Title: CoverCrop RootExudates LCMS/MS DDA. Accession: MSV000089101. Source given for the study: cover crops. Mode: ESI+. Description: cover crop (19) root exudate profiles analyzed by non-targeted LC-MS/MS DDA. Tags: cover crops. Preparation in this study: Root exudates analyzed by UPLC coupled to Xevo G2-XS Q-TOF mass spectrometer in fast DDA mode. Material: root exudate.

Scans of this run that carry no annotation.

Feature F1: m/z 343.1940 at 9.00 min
ProductMz	105.075	119.092	126.046	157.082	159.119	169.096	172.063	173.068	173.087	173.106	176.112	178.134	203.148	218.204	224.102	243.081	256.147	260.078	271.198	271.216	303.175	316.309
Relative intensity	37	58	33	29	35	30	63	28	30	33	57	33	30	31	66	39	28	28	39	40	100	55

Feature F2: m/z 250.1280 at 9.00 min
ProductMz	81.074	95.089	97.067	98.061	105.075	107.084	117.068	121.101	135.121	149.098	151.122	164.116	173.132	207.109	208.114	220.114	221.121	222.127	234.126	235.128	235.141	236.139
Relative intensity	6	7	5	4	5	8	4	7	5	5	7	4	5	4	19	6	100	53	9	14	66	10

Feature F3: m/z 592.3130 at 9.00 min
ProductMz	273.146	288.164	293.182	294.215	327.157	359.193	387.179	391.209	419.208	420.209	423.233	423.251	428.368	451.237	452.237	455.271	483.262	484.265	515.289	516.289	543.276	584.861
Relative intensity	5	6	5	6	24	6	15	13	34	15	17	8	6	100	25	15	19	9	33	5	8	8

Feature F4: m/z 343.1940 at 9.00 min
ProductMz	81.072	106.077	121.095	149.117	156.048	172.064	180.117	191.151	227.105	232.218	239.097	260.146	262.147	271.107	271.193	271.207	283.263	292.114	295.129	299.227	303.190	305.745
Relative intensity	32	39	30	41	53	90	47	51	28	27	30	33	34	34	34	27	33	35	85	83	100	27

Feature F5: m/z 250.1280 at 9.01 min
ProductMz	91.057	95.085	109.102	120.089	121.100	133.106	135.117	149.133	167.044	206.099	207.104	208.112	220.105	220.114	221.121	222.124	222.145	234.128	235.134	236.137	248.138	248.205
Relative intensity	4	8	6	7	11	5	7	5	13	7	5	10	9	13	100	15	4	10	59	13	4	4

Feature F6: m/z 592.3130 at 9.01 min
ProductMz	289.159	293.223	295.103	297.204	327.157	328.163	387.173	387.189	391.212	391.226	419.208	420.214	420.230	423.243	451.233	452.242	455.272	483.260	515.287	543.280	575.421	592.308
Relative intensity	8	10	6	6	100	6	7	12	10	11	66	6	5	17	97	16	7	15	12	22	7	26

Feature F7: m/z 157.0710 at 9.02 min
ProductMz	91.057	115.055	116.060	127.054	128.063	129.071	141.071	142.077	143.079	143.089	155.085
Relative intensity	2	20	3	2	19	8	100	59	2	1	1

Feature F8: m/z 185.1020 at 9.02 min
ProductMz	79.053	91.054	91.060	92.058	105.070	105.076	115.053	115.059	127.056	128.061	129.070	141.070	142.079	143.086	143.097	153.070	153.079	155.068	155.085	156.094	157.102	170.119
Relative intensity	4	59	19	6	5	5	7	5	15	50	22	100	88	28	7	7	4	9	22	31	26	5

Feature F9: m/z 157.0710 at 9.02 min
ProductMz	91.054	115.052	115.060	116.057	117.059	117.072	127.052	127.062	128.064	129.070	141.070	142.078	143.078	143.088
Relative intensity	3	15	14	5	1	1	4	2	17	8	100	46	2	2

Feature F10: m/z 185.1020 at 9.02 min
ProductMz	61.932	91.055	98.963	102.933	115.051	115.059	116.061	127.055	128.062	128.071	129.070	131.087	141.070	142.080	143.076	143.084	155.080	155.090	156.089	156.097	157.103	170.095
Relative intensity	5	59	6	10	9	14	7	12	44	14	42	8	100	85	6	23	16	12	18	35	49	10

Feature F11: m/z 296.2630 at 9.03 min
ProductMz	71.087	83.090	95.085	95.090	97.102	105.071	109.104	121.099	199.139	210.128	211.134	224.146	225.152	238.167	239.140	239.239	265.101	266.186	267.196	278.193	280.127	281.211
Relative intensity	60	39	56	36	48	41	55	53	37	96	66	62	49	42	33	100	34	41	39	55	38	41

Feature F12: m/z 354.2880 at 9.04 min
ProductMz	131.082	149.102	189.128	195.104	201.153	217.110	217.121	217.133	223.140	241.045	254.867	264.188	273.185	280.194	294.317	295.325	310.309	314.177
Relative intensity	7	11	11	9	7	7	10	5	7	4	8	4	5	8	100	23	8	7

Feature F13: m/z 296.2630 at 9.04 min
ProductMz	57.071	71.087	81.070	83.089	95.086	105.076	109.106	135.120	185.116	199.137	210.128	211.139	224.147	226.165	238.162	239.168	239.237	254.189	265.111	266.188	280.127	280.205
Relative intensity	26	41	49	29	75	24	41	41	44	42	100	52	49	28	33	26	39	43	23	30	54	30

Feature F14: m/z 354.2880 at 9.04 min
ProductMz	104.993	143.094	161.049	161.058	161.134	161.149	171.115	189.133	199.110	217.121	253.157	254.215	256.105	261.848	262.151	294.317	295.316	298.260
Relative intensity	4	4	4	15	6	4	4	8	4	10	8	4	4	4	6	100	6	4

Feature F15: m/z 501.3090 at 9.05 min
ProductMz	160.986	160.995	188.031	188.040	206.046	207.051	229.050	296.296	297.301	327.154	338.256	341.354	342.356	363.335	364.342	385.190
Relative intensity	1	2	1	4	100	5	1	85	12	1	1	1	2	32	8	1

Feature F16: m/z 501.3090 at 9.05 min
ProductMz	188.036	188.044	206.048	207.054	241.099	284.089	296.296	297.298	297.319	341.344	341.359	363.336	364.338	458.243
Relative intensity	2	1	100	4	1	1	83	11	1	2	6	31	7	1

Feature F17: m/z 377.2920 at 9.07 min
ProductMz	69.069	81.075	98.096	107.081	115.970	119.085	151.116	157.105	158.102	158.108	159.112	159.119	159.125	159.135	171.116	192.997	197.129	243.136	243.151	259.150	337.172	337.226
Relative intensity	7	8	5	7	9	9	6	100	7	7	29	41	22	6	12	8	8	12	9	18	12	11

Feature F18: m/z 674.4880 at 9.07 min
ProductMz	84.087	115.078	117.092	133.092	175.132	175.145	233.178	291.215	327.107	357.158	445.221	460.261	460.801	509.352	510.419	517.317	547.718	568.999	570.168	593.304	628.385	658.491
Relative intensity	8	8	100	12	70	18	54	13	14	12	16	9	16	10	15	10	8	13	9	10	12	8

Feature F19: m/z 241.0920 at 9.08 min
ProductMz	91.054	105.033	105.072	107.085	115.051	128.063	129.070	142.083	143.085	157.074	157.106	158.078	163.157	165.068	167.082	171.075	171.085	172.089	180.090	185.133	185.145	186.129
Relative intensity	59	12	56	21	13	53	47	11	100	15	22	13	12	15	14	32	31	27	18	43	17	14

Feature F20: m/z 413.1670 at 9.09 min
ProductMz	121.034	134.032	149.018	149.029	154.134	189.049	189.060	207.064	207.076	258.153	263.151	297.044	298.045	355.076	355.087	356.090	372.255	373.150	373.166	373.233	383.344	395.267
Relative intensity	8	6	23	40	6	16	37	12	12	7	6	100	35	13	33	12	9	17	6	7	6	13

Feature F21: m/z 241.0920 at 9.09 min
ProductMz	91.055	105.068	105.077	107.085	128.061	129.067	129.076	141.074	143.085	157.066	157.101	165.067	167.089	171.075	171.083	172.085	172.094	185.100	185.125	185.139	213.131	241.095
Relative intensity	81	25	24	13	74	38	18	14	100	22	19	14	16	21	38	35	13	14	11	32	13	19

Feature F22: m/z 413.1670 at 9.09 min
ProductMz	107.086	120.082	149.023	151.075	179.069	189.055	197.137	203.108	207.060	207.069	234.081	250.252	281.048	297.042	298.042	333.290	341.128	355.083	356.088	367.206	373.121	373.152
Relative intensity	22	13	100	8	9	71	8	12	18	21	8	21	10	95	18	9	11	29	12	8	16	21

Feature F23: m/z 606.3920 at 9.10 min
ProductMz	141.100	302.079	339.163	360.220	382.279	384.180	398.214	437.237	442.294	442.350	443.300	566.244	578.265	606.395
Relative intensity	2	1	1	2	1	1	1	1	100	1	27	1	1	40

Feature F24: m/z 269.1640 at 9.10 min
ProductMz	81.070	93.068	95.087	109.099	109.106	121.108	149.134	149.144	163.147	171.103	184.109	184.118	185.121	186.087	195.127	198.137	199.139	200.104	214.123	228.135	240.134	252.173
Relative intensity	27	47	25	29	44	28	66	27	31	46	26	32	71	29	21	34	32	26	77	25	21	100

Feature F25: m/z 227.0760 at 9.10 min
ProductMz	91.056	93.070	110.104	115.054	128.063	129.069	129.080	141.071	143.087	144.097	155.083	158.072	165.068	165.076	166.078	166.086	167.086	171.081	171.116	181.104	199.113	227.075
Relative intensity	72	7	8	8	42	55	13	13	100	11	10	21	8	8	14	10	25	19	29	14	18	7

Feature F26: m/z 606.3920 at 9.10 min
ProductMz	285.172	290.141	294.119	308.235	311.192	328.174	351.140	362.764	391.210	396.193	404.213	423.277	431.192	442.297	442.348	443.293	443.315	528.343	565.289	588.303	589.240	606.394
Relative intensity	2	2	1	1	1	2	2	1	2	1	1	2	2	100	2	24	8	2	1	2	2	54

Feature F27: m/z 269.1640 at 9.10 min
ProductMz	81.071	93.073	95.083	95.087	105.073	109.108	149.128	171.099	171.109	184.111	185.109	185.123	198.130	200.110	212.159	213.152	214.123	228.138	228.148	237.152	241.193	252.176
Relative intensity	16	20	14	17	15	22	17	26	23	27	16	44	23	18	14	34	45	100	23	19	18	86

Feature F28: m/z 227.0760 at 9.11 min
ProductMz	91.048	91.056	105.038	127.056	128.063	129.070	141.074	142.080	143.087	144.090	155.085	165.069	165.080	166.078	167.084	171.078	171.085	171.113	171.123	181.104	199.106	199.116
Relative intensity	10	37	14	13	56	79	17	21	100	10	10	27	9	31	10	22	12	21	44	10	12	11

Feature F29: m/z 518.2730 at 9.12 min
ProductMz	199.105	271.136	272.138	285.162	289.184	299.133	303.162	317.175	318.184	331.156	345.170	349.201	350.203	353.321	363.179	364.185	377.196	378.199	378.210	381.218	409.227	441.249
Relative intensity	9	26	8	10	23	7	60	58	11	10	15	51	20	15	27	15	100	12	9	10	14	12

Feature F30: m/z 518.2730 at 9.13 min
ProductMz	247.138	271.136	289.171	300.143	303.160	305.182	317.171	317.184	331.154	345.164	345.179	349.202	353.327	355.344	359.191	363.180	377.193	377.212	378.197	381.228	409.226	441.253
Relative intensity	15	48	15	16	68	20	95	58	33	18	26	93	27	20	16	43	100	20	36	34	30	38
